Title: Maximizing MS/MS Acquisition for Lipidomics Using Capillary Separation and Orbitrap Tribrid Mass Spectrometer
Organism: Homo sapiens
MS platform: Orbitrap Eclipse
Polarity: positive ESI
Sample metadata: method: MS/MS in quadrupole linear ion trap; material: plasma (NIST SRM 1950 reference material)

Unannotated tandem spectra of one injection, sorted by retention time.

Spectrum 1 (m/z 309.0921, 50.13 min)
291.1650 ... 2
212.9591 ... 4
193.1560 ... 2
122.9990 ... 20
117.1090 ... 8
109.0940 ... 3
97.0851 ... 3
83.0430 ... 5
81.0850 ... 3
58.9120 ... 100
56.9431 ... 9

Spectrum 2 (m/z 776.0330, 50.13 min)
717.9720 ... 25
607.9570 ... 41
580.9430 ... 58
565.9320 ... 29
544.9460 ... 51
516.8010 ... 47
512.8411 ... 100
485.8990 ... 35
470.9131 ... 56
428.9120 ... 81
401.7370 ... 26
387.0190 ... 30
386.4651 ... 25
358.9711 ... 24

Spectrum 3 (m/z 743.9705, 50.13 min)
621.8311 ... 46
540.1291 ... 51
539.7880 ... 60
512.7791 ... 100
511.9640 ... 27
497.8520 ... 50
484.9611 ... 20
470.8721 ... 21
455.7970 ... 38
454.7220 ... 17
430.0880 ... 17
428.6730 ... 17
413.7550 ... 21
184.1320 ... 35

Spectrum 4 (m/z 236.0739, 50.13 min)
219.0530 ... 82
180.0980 ... 100
179.0550 ... 21
159.0210 ... 16
140.9380 ... 69
104.9590 ... 18
104.0610 ... 19
102.1040 ... 34
95.1010 ... 50
77.0080 ... 11
58.9251 ... 10
58.0110 ... 28
56.9910 ... 91
56.0701 ... 11

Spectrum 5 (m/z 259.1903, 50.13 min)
217.0141 ... 44
161.0990 ... 52
159.0051 ... 45
129.0531 ... 95
122.9721 ... 74
111.0870 ... 64
109.0610 ... 51
104.9130 ... 65
101.1350 ... 100
99.0040 ... 79
97.1240 ... 47
80.8870 ... 59
56.9161 ... 43
54.9590 ... 62

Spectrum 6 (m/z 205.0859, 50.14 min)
191.0360 ... 23
188.1700 ... 40
178.8080 ... 23
177.8830 ... 55
164.8371 ... 25
164.0340 ... 33
161.0791 ... 43
150.1430 ... 100
133.1570 ... 33
125.0900 ... 33
124.0870 ... 43
118.8600 ... 44
114.8651 ... 22
88.0950 ... 26

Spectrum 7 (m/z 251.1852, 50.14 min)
235.2061 ... 48
234.0460 ... 32
223.9880 ... 28
196.0740 ... 26
149.8840 ... 38
149.0470 ... 25
121.0490 ... 17
102.1240 ... 100
101.0270 ... 26
99.0311 ... 34
88.0411 ... 25
59.9240 ... 26
58.9380 ... 77
56.9680 ... 40

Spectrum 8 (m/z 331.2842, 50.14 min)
313.3671 ... 7
239.1020 ... 6
148.9730 ... 12
117.0751 ... 7
98.9410 ... 100
95.0580 ... 8
91.0740 ... 8
88.1230 ... 10
85.0780 ... 6
81.1160 ... 11
72.9970 ... 6
71.0181 ... 10
56.9511 ... 12
54.9530 ... 10

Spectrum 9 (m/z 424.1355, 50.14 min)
381.9570 ... 5
368.3420 ... 4
355.6771 ... 8
353.6830 ... 37
351.9470 ... 4
322.2430 ... 4
186.8520 ... 4
98.9771 ... 100
97.1150 ... 4
88.0480 ... 9
84.0630 ... 4
70.8840 ... 5
56.9490 ... 8
54.9280 ... 5

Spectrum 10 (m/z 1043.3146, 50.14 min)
584.8051 ... 24
562.9540 ... 23
553.0430 ... 79
552.7200 ... 32
526.1720 ... 33
524.7491 ... 23
511.3781 ... 31
510.8490 ... 89
483.6570 ... 26
468.9171 ... 67
456.6670 ... 26
442.7361 ... 33
426.8531 ... 100
399.7511 ... 35

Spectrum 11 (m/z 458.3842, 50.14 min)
440.3040 ... 9
386.9241 ... 8
376.3000 ... 11
358.7321 ... 14
315.0861 ... 17
308.1341 ... 14
203.0011 ... 32
181.0930 ... 16
139.1571 ... 8
127.0870 ... 56
109.0010 ... 12
102.0300 ... 18
88.0510 ... 100
70.9710 ... 12

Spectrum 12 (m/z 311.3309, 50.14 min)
293.1280 ... 3
238.9750 ... 100
227.0000 ... 7
224.9991 ... 46
221.0450 ... 79
123.0150 ... 4
96.9530 ... 4
91.0290 ... 23
85.0180 ... 5
83.0790 ... 4
73.0250 ... 14
71.0171 ... 4
69.0480 ... 6
56.9731 ... 8

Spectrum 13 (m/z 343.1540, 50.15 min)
327.1170 ... 22
325.1701 ... 17
300.9610 ... 22
283.0891 ... 22
254.9920 ... 30
163.1690 ... 100
109.1481 ... 13
104.9420 ... 59
102.0770 ... 69
98.9840 ... 14
91.0800 ... 80
75.0971 ... 13
73.0511 ... 63
54.9770 ... 13

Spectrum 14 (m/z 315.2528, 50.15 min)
226.1600 ... 100
225.1550 ... 28
203.0990 ... 57
185.1340 ... 25
148.9790 ... 49
139.1360 ... 76
121.0340 ... 41
93.0790 ... 26
92.0480 ... 40
91.0411 ... 74
81.0151 ... 52
71.0901 ... 25
56.9200 ... 25
54.9550 ... 85

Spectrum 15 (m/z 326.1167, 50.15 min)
308.2691 ... 5
284.0511 ... 7
265.9820 ... 3
242.0390 ... 100
183.0480 ... 10
165.0231 ... 4
151.0820 ... 5
121.1460 ... 5
102.1421 ... 3
97.1150 ... 3
88.0740 ... 8
85.0780 ... 3
58.9061 ... 30
57.0050 ... 9

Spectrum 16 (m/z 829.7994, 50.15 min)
794.5660 ... 4
749.6940 ... 3
646.3051 ... 9
645.4600 ... 4
597.7420 ... 4
583.5420 ... 3
570.6330 ... 100
523.5251 ... 43
522.9081 ... 3
272.1780 ... 8
225.2561 ... 5
184.0370 ... 38
146.9390 ... 3
95.0300 ... 10

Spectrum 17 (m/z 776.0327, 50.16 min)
724.7770 ... 22
718.8190 ... 22
609.0920 ... 36
595.0950 ... 22
581.9351 ... 96
581.0920 ... 29
554.8540 ... 41
545.7560 ... 100
516.7850 ... 33
514.0690 ... 25
480.7650 ... 47
444.7440 ... 30
429.8310 ... 43
88.0140 ... 67

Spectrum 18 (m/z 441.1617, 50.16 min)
403.9620 ... 18
399.8160 ... 21
382.4160 ... 12
372.2041 ... 10
371.6910 ... 100
358.1051 ... 14
357.6660 ... 44
357.0641 ... 15
353.1110 ... 28
266.2321 ... 10
102.0571 ... 50
100.0470 ... 13
99.0520 ... 65
59.0060 ... 43

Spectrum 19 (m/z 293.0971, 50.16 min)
275.1620 ... 5
237.0720 ... 4
233.0870 ... 4
205.0111 ... 5
201.9440 ... 4
196.9961 ... 11
191.0600 ... 4
148.8970 ... 17
123.0051 ... 63
100.9970 ... 100
85.0050 ... 5
81.0530 ... 4
58.9330 ... 9
56.9850 ... 8

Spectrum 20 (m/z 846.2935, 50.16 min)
783.4630 ... 18
573.6371 ... 22
553.1551 ... 18
369.0211 ... 41
367.8200 ... 22
299.0720 ... 50
295.0481 ... 55
242.2010 ... 36
239.1811 ... 100
227.0130 ... 36
225.0330 ... 56
220.9840 ... 94
167.0370 ... 28
148.9150 ... 22

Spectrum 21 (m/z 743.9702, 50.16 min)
705.3021 ... 13
686.7710 ... 15
623.9600 ... 47
623.4820 ... 16
605.6201 ... 14
541.8320 ... 43
515.0530 ... 24
514.5560 ... 15
513.7701 ... 43
457.1271 ... 13
430.7530 ... 18
184.1631 ... 100
87.9680 ... 91
85.9390 ... 13

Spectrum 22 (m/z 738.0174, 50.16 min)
621.0571 ... 4
586.0640 ... 7
585.6541 ... 4
553.9750 ... 20
527.2941 ... 5
526.6951 ... 7
526.1140 ... 6
525.5350 ... 5
511.9680 ... 7
484.3681 ... 4
470.1290 ... 5
469.7490 ... 7
427.6530 ... 6
102.0990 ... 100

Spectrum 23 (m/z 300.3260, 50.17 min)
282.0270 ... 34
254.3020 ... 24
222.9960 ... 14
111.0080 ... 13
109.1221 ... 16
97.0821 ... 27
88.9471 ... 14
86.0280 ... 16
85.1101 ... 16
82.9321 ... 23
71.0101 ... 60
68.9990 ... 14
57.0101 ... 100
54.8951 ... 17

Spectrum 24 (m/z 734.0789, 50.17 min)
699.9401 ... 16
605.6130 ... 12
549.9000 ... 20
527.1470 ... 11
522.9090 ... 10
509.6201 ... 11
483.8820 ... 9
482.1011 ... 15
446.2060 ... 14
423.7050 ... 12
184.0240 ... 55
102.1090 ... 100
88.0100 ... 22
73.9220 ... 23

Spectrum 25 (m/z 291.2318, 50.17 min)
273.0331 ... 14
233.1691 ... 9
213.1770 ... 9
197.0551 ... 46
178.9880 ... 10
134.9020 ... 10
123.0380 ... 13
121.0550 ... 100
105.0720 ... 16
95.1320 ... 13
85.0620 ... 8
81.0640 ... 11
71.0820 ... 8
56.9050 ... 23

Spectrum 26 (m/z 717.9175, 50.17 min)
607.8500 ... 39
580.9270 ... 42
565.7281 ... 34
544.9060 ... 35
523.9280 ... 66
512.8560 ... 100
495.9390 ... 31
485.8860 ... 35
470.9090 ... 56
443.6630 ... 32
442.6560 ... 48
428.6811 ... 81
400.7000 ... 33
386.8750 ... 62

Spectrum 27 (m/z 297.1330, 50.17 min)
282.8730 ... 10
281.0020 ... 9
226.9771 ... 100
226.0761 ... 13
225.0211 ... 38
97.0930 ... 13
95.0330 ... 9
91.0300 ... 20
83.0270 ... 10
80.9770 ... 14
73.0420 ... 20
69.0260 ... 19
56.9780 ... 21
54.9991 ... 25

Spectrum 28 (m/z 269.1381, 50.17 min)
227.9771 ... 11
168.0280 ... 7
158.0920 ... 31
153.8731 ... 14
153.0030 ... 4
111.1301 ... 8
100.0300 ... 51
99.0421 ... 100
91.0970 ... 6
88.0791 ... 11
82.9950 ... 6
71.0270 ... 14
56.8971 ... 25
54.9030 ... 31

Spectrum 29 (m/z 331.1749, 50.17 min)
331.1750 ... 42
271.0401 ... 6
148.9450 ... 7
116.9750 ... 6
99.0130 ... 100
92.1080 ... 6
91.0480 ... 12
83.0480 ... 6
81.0320 ... 7
72.9830 ... 8
71.0600 ... 7
68.9540 ... 6
57.0180 ... 9
54.9491 ... 11

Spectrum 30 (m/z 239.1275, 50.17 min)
221.0390 ... 52
146.0680 ... 9
133.0141 ... 10
123.1070 ... 10
104.9790 ... 21
102.1391 ... 100
91.0510 ... 58
89.0441 ... 39
80.9630 ... 12
72.9480 ... 31
71.0230 ... 10
69.0060 ... 10
58.9361 ... 15
56.9820 ... 26

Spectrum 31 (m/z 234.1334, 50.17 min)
216.9951 ... 6
207.0460 ... 3
189.1021 ... 4
179.9401 ... 4
179.1171 ... 100
151.0361 ... 5
135.1430 ... 4
123.0180 ... 9
118.1510 ... 5
109.0990 ... 4
105.1340 ... 4
95.0311 ... 6
85.0701 ... 3
56.9141 ... 92

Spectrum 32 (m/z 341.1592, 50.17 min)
325.9990 ... 23
325.1660 ... 10
102.1160 ... 18
100.0270 ... 46
99.0161 ... 100
92.0520 ... 17
91.1000 ... 66
85.0410 ... 11
81.0501 ... 8
74.0200 ... 31
73.0061 ... 50
71.0790 ... 27
56.9250 ... 21
54.9540 ... 12

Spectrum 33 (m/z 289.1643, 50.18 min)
271.0640 ... 12
243.1871 ... 9
229.0670 ... 13
162.9160 ... 10
161.1371 ... 10
125.1221 ... 8
122.9840 ... 9
121.0691 ... 21
113.0740 ... 8
111.0210 ... 8
102.0970 ... 8
99.0171 ... 100
56.9670 ... 23
54.9270 ... 13

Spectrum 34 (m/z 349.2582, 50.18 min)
349.2530 ... 37
331.2981 ... 6
330.9141 ... 8
307.2461 ... 6
303.3411 ... 8
228.8790 ... 8
148.9610 ... 18
147.0620 ... 100
113.0401 ... 8
97.0600 ... 9
88.0910 ... 35
80.9671 ... 6
58.9980 ... 6
56.9201 ... 32

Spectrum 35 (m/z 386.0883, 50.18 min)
357.9130 ... 100
300.0020 ... 28
296.2100 ... 20
262.8410 ... 20
244.8920 ... 27
240.1120 ... 37
226.0280 ... 95
225.0420 ... 79
222.0421 ... 42
221.1261 ... 21
219.0720 ... 27
99.0650 ... 32
91.0040 ... 24
73.9991 ... 24

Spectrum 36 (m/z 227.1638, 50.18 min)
121.0380 ... 3
107.0901 ... 2
100.1341 ... 3
97.0260 ... 2
83.0551 ... 66
73.0281 ... 25
54.9230 ... 100
52.9280 ... 2

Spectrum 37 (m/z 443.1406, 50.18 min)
373.7480 ... 3
315.2800 ... 3
240.0430 ... 2
239.0320 ... 3
222.0300 ... 3
203.1091 ... 100
185.0141 ... 28
167.1900 ... 3
149.0000 ... 2
139.1080 ... 14
121.0520 ... 4
71.0551 ... 11
56.9341 ... 6

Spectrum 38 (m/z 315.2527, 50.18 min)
259.9520 ... 41
227.0300 ... 41
226.0931 ... 50
216.0200 ... 100
204.0810 ... 76
188.1331 ... 37
176.0181 ... 50
149.9910 ... 72
140.1201 ... 52
139.0751 ... 71
81.0571 ... 64
71.1000 ... 51
56.9100 ... 100
54.9790 ... 62

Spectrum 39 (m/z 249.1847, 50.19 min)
232.0880 ... 97
222.1770 ... 28
208.0871 ... 26
204.1490 ... 44
162.1610 ... 51
118.9440 ... 49
117.9750 ... 30
105.0120 ... 37
100.9810 ... 40
98.9750 ... 46
88.0940 ... 49
81.0880 ... 48
58.9311 ... 66
56.9440 ... 100

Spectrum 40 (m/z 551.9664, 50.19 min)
509.8940 ... 24
467.8650 ... 43
425.8820 ... 73
383.7470 ... 100
355.8690 ... 25
354.9840 ... 12
301.1140 ... 12
299.0710 ... 14
297.0391 ... 15
241.0940 ... 28
239.0760 ... 33
225.0890 ... 12
223.0540 ... 18
221.1080 ... 23

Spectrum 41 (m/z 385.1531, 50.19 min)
358.7260 ... 50
298.9950 ... 23
298.0681 ... 40
297.1090 ... 30
245.9451 ... 21
241.0381 ... 38
226.9951 ... 100
226.1140 ... 42
225.0820 ... 72
222.9720 ... 45
221.0381 ... 27
162.0390 ... 25
148.9580 ... 44
73.0480 ... 25

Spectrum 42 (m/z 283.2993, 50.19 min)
142.0661 ... 100
88.0851 ... 38
54.9590 ... 11

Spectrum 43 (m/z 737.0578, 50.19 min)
676.8210 ... 17
658.9510 ... 29
584.7841 ... 16
552.9501 ... 61
525.9060 ... 15
511.0240 ... 12
483.6500 ... 21
468.8751 ... 34
441.7890 ... 14
426.8190 ... 27
384.6851 ... 28
102.0820 ... 100
88.1010 ... 31
74.0491 ... 19

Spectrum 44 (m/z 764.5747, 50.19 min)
684.3810 ... 3
641.7640 ... 6
624.8240 ... 3
622.8120 ... 4
619.7420 ... 3
601.9310 ... 4
579.1531 ... 3
547.2881 ... 3
533.5690 ... 3
428.4821 ... 3
194.8300 ... 3
184.0040 ... 7
173.9581 ... 3
102.0561 ... 100

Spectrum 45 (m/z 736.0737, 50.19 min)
640.2510 ... 6
584.0361 ... 6
552.0760 ... 9
551.7271 ... 6
524.8691 ... 5
512.9290 ... 5
510.1151 ... 11
482.8330 ... 5
425.8391 ... 8
399.8280 ... 4
383.6740 ... 4
102.0570 ... 100
88.0760 ... 22
74.0331 ... 19

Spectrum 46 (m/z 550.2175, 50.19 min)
510.9290 ... 17
469.0310 ... 40
426.8611 ... 54
398.8110 ... 4
384.7550 ... 100
356.8410 ... 30
298.1050 ... 4
241.0211 ... 5
240.0060 ... 9
238.9810 ... 8
227.0090 ... 4
226.0360 ... 5
223.0501 ... 8
222.1890 ... 4

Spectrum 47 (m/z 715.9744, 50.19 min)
606.0160 ... 49
591.9710 ... 24
578.9730 ... 74
563.8340 ... 20
542.9850 ... 20
514.8760 ... 27
510.9000 ... 100
483.8300 ... 37
468.9660 ... 55
441.7071 ... 29
426.8460 ... 84
400.8130 ... 21
398.7711 ... 21
384.7401 ... 71

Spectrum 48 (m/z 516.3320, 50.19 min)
498.5881 ... 4
415.9410 ... 3
355.1960 ... 11
328.2220 ... 3
317.1350 ... 2
232.9400 ... 2
198.2030 ... 3
134.9070 ... 2
127.1210 ... 3
119.0780 ... 11
102.1370 ... 100
88.0930 ... 36
86.0580 ... 2

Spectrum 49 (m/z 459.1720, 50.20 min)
383.3411 ... 36
300.1690 ... 50
299.8110 ... 34
299.0260 ... 49
240.1081 ... 57
239.0210 ... 50
225.9830 ... 56
224.9660 ... 100
222.1120 ... 48
221.0871 ... 48
166.9870 ... 86
149.9400 ... 30
149.0461 ... 60
102.1080 ... 34

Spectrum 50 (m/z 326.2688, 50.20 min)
280.1511 ... 3
266.1781 ... 4
241.9621 ... 100
228.0721 ... 3
183.1710 ... 8
121.0440 ... 11
117.0520 ... 7
97.0340 ... 4
89.0581 ... 8
88.1160 ... 9
85.0830 ... 4
71.0280 ... 8
58.9410 ... 40
56.9971 ... 11

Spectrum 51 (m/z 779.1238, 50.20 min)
719.4651 ... 43
718.9370 ... 65
594.9380 ... 38
581.9860 ... 100
545.6440 ... 40
529.7430 ... 38
517.8911 ... 42
513.7650 ... 41
471.7791 ... 56
444.7350 ... 56
429.7230 ... 37
428.7981 ... 49
386.4670 ... 58
102.1120 ... 93

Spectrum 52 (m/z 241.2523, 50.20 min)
223.2630 ... 43
222.9490 ... 46
185.2390 ... 33
181.0751 ... 24
139.1400 ... 23
105.0551 ... 62
102.1060 ... 100
95.0990 ... 26
85.0430 ... 24
83.1120 ... 72
71.0670 ... 34
68.9760 ... 36
56.9790 ... 87
54.9230 ... 40

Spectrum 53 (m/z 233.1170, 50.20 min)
215.1811 ... 23
187.0640 ... 25
177.0320 ... 30
162.9921 ... 27
159.0990 ... 43
148.9991 ... 37
145.1050 ... 26
137.1390 ... 24
135.0370 ... 40
131.1341 ... 29
104.9921 ... 25
80.9920 ... 24
58.9590 ... 29
56.9460 ... 100

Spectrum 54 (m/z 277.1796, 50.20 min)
236.1720 ... 100
235.0891 ... 16
231.9640 ... 28
222.1390 ... 47
220.0950 ... 25
218.2320 ... 20
184.2180 ... 30
177.9361 ... 21
137.0800 ... 22
115.0910 ... 27
100.8980 ... 19
88.0040 ... 23
57.9150 ... 19
56.9610 ... 65

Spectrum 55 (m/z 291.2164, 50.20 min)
273.2480 ... 9
245.1611 ... 10
231.1391 ... 12
197.0590 ... 48
178.9510 ... 17
159.0410 ... 10
122.8800 ... 9
121.0590 ... 100
118.9791 ... 10
109.0690 ... 10
105.1000 ... 21
83.0090 ... 10
58.8890 ... 9
56.9741 ... 10

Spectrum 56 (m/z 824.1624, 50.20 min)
652.9130 ... 34
649.6080 ... 42
584.9611 ... 70
552.9170 ... 100
550.4050 ... 40
525.8531 ... 97
524.5970 ... 26
515.6871 ... 30
511.0100 ... 46
484.1220 ... 26
441.9961 ... 33
360.2350 ... 32
184.1441 ... 100
87.9470 ... 62

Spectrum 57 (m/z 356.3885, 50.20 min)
285.9630 ... 100
252.7811 ... 15
250.1470 ... 29
249.0181 ... 40
225.9830 ... 16
161.0440 ... 15
147.0821 ... 13
97.0520 ... 26
92.0340 ... 23
91.0550 ... 88
82.9911 ... 22
74.0970 ... 23
72.9910 ... 61
57.0111 ... 56

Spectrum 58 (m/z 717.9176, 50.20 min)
567.1541 ... 27
525.0240 ... 45
513.8530 ... 43
497.0560 ... 44
470.9921 ... 29
429.8841 ... 33
428.8330 ... 30
413.7891 ... 37
401.7940 ... 26
388.0900 ... 26
385.8480 ... 37
384.9480 ... 24
357.7740 ... 35
184.2330 ... 100

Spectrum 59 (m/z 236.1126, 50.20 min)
218.9390 ... 100
194.0930 ... 15
180.0810 ... 93
179.0880 ... 19
140.9671 ... 62
133.0720 ... 11
110.0751 ... 12
102.0561 ... 31
101.1041 ... 11
95.0110 ... 75
76.9580 ... 15
58.9631 ... 13
57.9450 ... 30
57.0290 ... 94

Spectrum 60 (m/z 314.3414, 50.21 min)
225.1181 ... 57
153.0220 ... 3
149.9810 ... 30
148.9861 ... 44
98.9640 ... 7
97.0760 ... 3
92.0861 ... 67
91.1040 ... 100
81.0280 ... 25
79.1150 ... 3
71.0960 ... 3
68.9930 ... 3
56.9230 ... 8
54.9361 ... 58
